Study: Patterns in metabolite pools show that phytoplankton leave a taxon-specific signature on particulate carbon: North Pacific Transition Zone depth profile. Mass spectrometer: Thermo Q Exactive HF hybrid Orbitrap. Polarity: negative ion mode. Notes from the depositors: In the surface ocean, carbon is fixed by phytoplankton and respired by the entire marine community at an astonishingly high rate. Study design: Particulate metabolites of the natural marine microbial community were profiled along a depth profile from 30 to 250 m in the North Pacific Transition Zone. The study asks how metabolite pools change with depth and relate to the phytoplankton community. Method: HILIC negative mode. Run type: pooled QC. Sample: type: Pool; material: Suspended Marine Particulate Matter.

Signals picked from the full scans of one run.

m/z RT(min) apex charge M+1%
131.035 18.46 4.4e5 - -
136.051 18.46 4.3e5 - -
163.062 18.46 4.0e5 - -
120.056 18.46 3.3e5 - -
122.035 18.46 3.2e5 - -
121.051 18.46 3.1e5 - -
110.035 18.46 2.9e5 - -
60.957 18.46 2.9e5 - -
108.019 18.46 2.8e5 - -
133.051 18.46 2.8e5 - -
118.040 18.46 2.7e5 - -
98.024 18.46 2.3e5 - -
82.040 18.46 2.3e5 - -
90.009 18.46 2.1e5 - -
121.040 18.46 1.8e5 - -
159.067 18.46 1.8e5 - -
147.067 18.46 1.6e5 - -
111.055 18.46 1.3e5 - -
114.019 18.46 1.1e5 - -
162.067 18.46 1.1e5 - -
107.933 18.49 1.4e5 - -
68.013 18.52 4.5e5 - -
65.013 18.52 3.9e5 - -
227.507 18.52 2.3e5 - -
97.040 18.52 1.4e5 - -
145.051 18.53 3.9e5 - -
130.040 18.53 2.1e5 - -
107.024 18.53 2.0e5 - -
189.078 18.53 1.2e5 - -
61.027 18.56 3.6e5 - -
60.974 18.56 1.7e5 - -
129.091 18.56 1.3e5 - -
101.035 18.58 1.6e5 - -
162.067 18.58 1.1e5 - -
129.055 18.63 1.6e5 - -
138.937 18.63 1.1e5 - -
152.917 18.63 8.1e4 - -
60.974 18.64 1.7e5 - -
61.009 18.64 1.6e5 - -
103.989 18.64 1.1e5 - -
60.957 18.69 3.5e5 - -
117.018 18.69 1.4e5 - -
158.008 18.73 1.4e5 - -
125.899 18.75 4.8e5 - -
61.027 18.75 3.3e5 - -
116.934 18.76 4.1e5 - -
227.509 18.79 1.7e5 - -
95.024 18.79 1.4e5 - -
117.018 18.81 1.3e5 - -
115.076 18.82 3.9e5 - -
134.035 18.82 2.5e5 - -
159.067 18.82 1.9e5 - -
87.019 18.84 9.6e4 - -
157.051 18.85 2.0e5 - -
130.040 18.85 1.9e5 - -
125.035 18.85 1.6e5 - -
60.979 18.90 2.1e5 - -
107.043 18.90 1.4e5 - -
65.013 18.93 4.1e5 - -
99.019 18.93 1.3e5 - -
189.078 18.93 8.9e4 - -
138.067 18.93 8.5e4 - -
74.024 18.95 1.2e5 - -
87.019 18.96 9.3e4 - -
94.956 18.98 1.0e5 - -
171.138 18.98 9.8e4 - -
61.018 18.99 3.5e5 - -
91.039 18.99 1.0e5 - -
216.831 18.99 9.8e4 - -
129.091 19.02 1.1e5 - -
61.036 19.07 3.1e5 - -
184.007 19.07 1.2e5 - -
60.976 19.08 1.9e5 - -
82.040 19.08 1.7e5 - -
111.055 19.08 1.2e5 - -
61.027 19.10 3.1e5 - -
60.974 19.11 1.8e5 - -
92.024 19.13 4.2e5 - -
97.040 19.13 2.1e5 - -
108.019 19.13 2.0e5 - -
114.019 19.13 1.7e5 - -
101.035 19.13 1.5e5 - -
189.078 19.13 1.4e5 - -
111.019 19.13 1.2e5 - -
94.029 19.13 1.1e5 - -
117.018 19.16 1.2e5 - -
227.506 19.17 2.2e5 - -
162.067 19.17 1.8e5 - -
129.091 19.17 1.3e5 - -
138.066 19.17 1.2e5 - -
148.051 19.20 4.1e5 - -
157.051 19.20 3.1e5 - -
118.040 19.20 3.1e5 - -
171.067 19.20 3.1e5 - -
133.051 19.20 2.0e5 - -
175.062 19.20 1.8e5 - -
121.040 19.20 1.7e5 - -
124.051 19.20 1.4e5 - -
125.899 19.23 4.5e5 - -
60.957 19.27 3.8e5 - -
